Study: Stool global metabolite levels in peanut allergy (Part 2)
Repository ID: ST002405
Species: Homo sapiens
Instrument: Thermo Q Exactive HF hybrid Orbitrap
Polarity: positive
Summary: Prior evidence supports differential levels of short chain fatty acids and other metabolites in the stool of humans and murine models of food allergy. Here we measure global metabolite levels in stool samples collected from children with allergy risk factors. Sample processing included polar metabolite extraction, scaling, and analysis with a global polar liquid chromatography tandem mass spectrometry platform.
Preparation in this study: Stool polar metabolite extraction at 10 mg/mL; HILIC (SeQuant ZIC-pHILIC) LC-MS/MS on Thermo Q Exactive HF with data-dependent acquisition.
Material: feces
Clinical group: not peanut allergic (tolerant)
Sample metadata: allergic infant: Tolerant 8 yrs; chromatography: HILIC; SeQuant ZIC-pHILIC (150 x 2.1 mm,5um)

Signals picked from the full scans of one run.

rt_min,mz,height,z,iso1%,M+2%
5.02,228.087,1.2e5,-,-,-
5.04,215.139,5.3e5,-,-,-
5.04,188.038,3.4e5,-,-,-
5.04,235.170,3.2e5,-,-,-
5.04,86.061,1.9e5,-,-,-
5.04,254.139,1.6e5,-,-,-
5.04,262.127,1.6e5,-,-,-
5.04,223.108,1.5e5,-,-,-
5.04,197.081,1.3e5,-,-,-
5.04,607.312,1.1e5,-,-,-
5.04,184.109,1.1e5,-,-,-
5.04,183.066,1.1e5,-,-,-
5.07,162.113,3.3e5,-,-,-
5.07,126.055,3.3e5,-,-,-
5.07,123.048,2.6e5,-,-,-
5.07,132.102,2.3e5,-,-,-
5.07,243.135,1.9e5,-,-,-
5.07,296.114,1.6e5,-,-,-
5.07,285.143,1.6e5,-,-,-
5.07,223.108,1.5e5,-,-,-
5.07,245.151,1.5e5,-,-,-
5.07,139.018,1.5e5,-,-,-
5.07,220.118,1.3e5,-,-,-
5.09,264.107,1.9e5,-,-,-
5.09,274.186,1.8e5,-,-,-
5.09,127.039,1.7e5,-,-,-
5.09,349.230,1.1e5,-,-,-
5.11,223.170,2.1e5,-,-,-
5.11,251.102,2.1e5,-,-,-
5.11,230.139,1.8e5,-,-,-
5.11,155.071,1.6e5,-,-,-
5.11,470.264,1.3e5,-,-,-
5.13,259.150,1.2e5,-,-,-
5.15,222.077,5.7e5,-,-,-
5.15,222.087,5.1e5,-,-,-
5.15,206.103,3.3e5,-,-,-
5.15,238.119,2.5e5,-,-,-
5.15,268.118,1.5e5,-,-,-
5.15,138.055,1.1e5,-,-,-
5.15,320.243,1.1e5,-,-,-
5.18,190.090,3.5e5,-,-,-
5.18,201.124,2.3e5,-,-,-
5.18,185.118,1.5e5,-,-,-
5.18,213.087,1.2e5,-,-,-
5.18,278.159,1.1e5,-,-,-
5.20,102.092,4.2e5,-,-,-
5.20,117.074,3.0e5,-,-,-
5.20,298.130,1.7e5,-,-,-
5.20,265.119,1.5e5,-,-,-
5.20,304.188,1.3e5,-,-,-
5.20,200.038,1.1e5,-,-,-
5.22,210.077,1.4e5,-,-,-
5.24,212.103,3.2e5,-,-,-
5.24,223.169,2.7e5,-,-,-
5.24,264.163,1.5e5,-,-,-
5.24,470.268,1.4e5,-,-,-
5.24,228.069,1.2e5,-,-,-
5.24,311.160,1.1e5,-,-,-
5.26,140.082,5.5e5,-,-,-
5.26,251.103,3.6e5,-,-,-
5.26,248.150,2.8e5,-,-,-
5.26,241.119,2.5e5,-,-,-
5.26,274.183,1.9e5,-,-,-
5.26,298.127,1.8e5,-,-,-
5.26,245.150,1.7e5,-,-,-
5.26,265.117,1.6e5,-,-,-
5.26,204.087,1.6e5,-,-,-
5.26,230.140,1.3e5,-,-,-
5.26,249.190,1.2e5,-,-,-
5.26,309.182,1.1e5,-,-,-
5.26,195.066,1.1e5,-,-,-
5.28,226.129,4.8e5,-,-,-
5.28,173.081,3.1e5,-,-,-
5.28,252.123,3.1e5,-,-,-
5.28,157.098,3.0e5,-,-,-
5.28,130.087,2.2e5,-,-,-
5.28,231.105,2.2e5,-,-,-
5.28,280.119,2.0e5,-,-,-
5.28,192.123,1.8e5,-,-,-
5.28,227.128,1.6e5,-,-,-
5.28,254.139,1.5e5,-,-,-
5.28,283.128,1.4e5,-,-,-
5.28,125.071,1.3e5,-,-,-
5.28,242.138,1.3e5,-,-,-
5.28,241.082,1.2e5,-,-,-
5.28,282.133,1.2e5,-,-,-
5.31,263.103,6.2e5,-,-,-
5.31,198.076,5.4e5,-,-,-
5.31,226.128,4.4e5,-,-,-
5.31,183.077,4.1e5,-,-,-
5.31,231.134,3.7e5,-,-,-
5.31,166.087,3.0e5,-,-,-
5.31,252.110,2.9e5,-,-,-
5.31,241.118,2.6e5,-,-,-
5.31,167.082,2.6e5,-,-,-
5.31,234.087,2.4e5,-,-,-
5.31,253.117,2.4e5,-,-,-
5.31,292.138,2.4e5,-,-,-
5.31,283.109,1.8e5,-,-,-
5.31,246.097,1.8e5,-,-,-
5.31,183.102,1.6e5,-,-,-
5.31,296.112,1.6e5,-,-,-
5.31,206.085,1.6e5,-,-,-
5.31,311.183,1.5e5,-,-,-
5.31,214.071,1.5e5,-,-,-
5.31,299.170,1.5e5,-,-,-
5.31,255.086,1.2e5,-,-,-
5.34,206.093,4.6e5,-,-,-
5.34,227.103,4.6e5,-,-,-
5.34,237.098,3.8e5,-,-,-
5.34,234.135,2.9e5,-,-,-
5.34,280.118,2.7e5,-,-,-
5.34,134.082,2.6e5,-,-,-
5.34,151.062,2.2e5,-,-,-
5.34,200.112,1.6e5,-,-,-
5.34,208.061,1.5e5,-,-,-
5.34,282.118,1.5e5,-,-,-
5.34,222.079,1.4e5,-,-,-
5.34,210.134,1.3e5,-,-,-
5.34,191.092,1.3e5,-,-,-
5.34,176.074,1.2e5,-,-,-
5.34,299.172,1.2e5,-,-,-
5.34,360.226,1.2e5,-,-,-
5.34,304.185,1.1e5,-,-,-
5.34,241.083,1.1e5,-,-,-
5.34,233.066,1.1e5,-,-,-
5.36,226.071,6.4e5,-,-,-
5.36,263.102,6.2e5,-,-,-
5.36,224.103,6.1e5,-,-,-
5.36,271.191,4.7e5,-,-,-
5.36,170.093,4.6e5,-,-,-
5.36,364.271,4.3e5,-,-,-
5.36,396.233,3.5e5,1,21,-
5.36,234.134,3.2e5,-,-,-
5.36,248.149,3.2e5,-,-,-
5.36,252.108,2.9e5,-,-,-
5.36,347.241,2.5e5,-,-,-
5.36,473.245,2.4e5,-,-,-
5.36,234.088,2.3e5,-,-,-
5.36,369.223,2.2e5,-,-,-
5.36,225.087,2.2e5,-,-,-
5.36,394.132,2.0e5,-,-,-
5.36,298.130,1.8e5,-,-,-
5.36,201.112,1.8e5,-,-,-
5.36,283.106,1.8e5,-,-,-
5.36,234.078,1.5e5,-,-,-
5.36,316.140,1.4e5,-,-,-
5.36,285.145,1.4e5,-,-,-
5.36,263.114,1.3e5,-,-,-
5.36,215.049,1.3e5,-,-,-
5.36,320.151,1.3e5,-,-,-
5.36,228.069,1.3e5,-,-,-
5.36,267.135,1.3e5,-,-,-
5.36,241.154,1.3e5,-,-,-
5.36,235.109,1.3e5,-,-,-
5.36,278.160,1.2e5,-,-,-
5.36,86.097,1.2e5,-,-,-
5.36,241.179,1.1e5,-,-,-
5.39,130.087,3.1e5,-,-,-
5.39,276.109,2.3e5,-,-,-
5.39,143.090,1.9e5,-,-,-
5.39,252.124,1.9e5,-,-,-
5.39,321.146,1.6e5,-,-,-
5.39,181.086,1.3e5,-,-,-
5.39,320.149,1.3e5,-,-,-
5.39,244.065,1.0e5,-,-,-
5.41,364.268,4.7e5,-,-,-
5.41,396.230,3.6e5,-,-,-
5.41,192.113,3.0e5,-,-,-
5.41,288.143,2.4e5,-,-,-
5.41,292.140,2.3e5,-,-,-
5.41,369.227,2.2e5,-,-,-
5.41,218.139,1.6e5,-,-,-
5.41,306.155,1.6e5,-,-,-
5.41,249.169,1.5e5,-,-,-
5.41,199.097,1.5e5,-,-,-
5.41,197.129,1.2e5,-,-,-
5.41,335.160,1.1e5,-,-,-
5.43,240.123,5.1e5,-,-,-
5.43,174.076,2.8e5,-,-,-
5.43,237.099,2.8e5,-,-,-
5.43,253.119,2.7e5,-,-,-
5.43,253.190,2.3e5,-,-,-
5.43,246.135,2.2e5,-,-,-
5.43,394.136,1.7e5,-,-,-
5.43,494.229,1.6e5,-,-,-
5.43,217.107,1.6e5,-,-,-
5.43,197.081,1.4e5,-,-,-
5.43,207.077,1.4e5,-,-,-
5.43,140.082,1.3e5,-,-,-
5.43,354.283,1.3e5,-,-,-
5.43,211.133,1.2e5,-,-,-
5.43,528.353,1.1e5,-,-,-
5.43,259.080,1.1e5,-,-,-
5.46,180.088,2.6e5,-,-,-
5.46,246.133,2.4e5,-,-,-
5.46,124.064,2.3e5,-,-,-
5.46,279.133,2.2e5,-,-,-
5.46,494.225,2.1e5,1,41,-
5.46,286.129,1.6e5,-,-,-
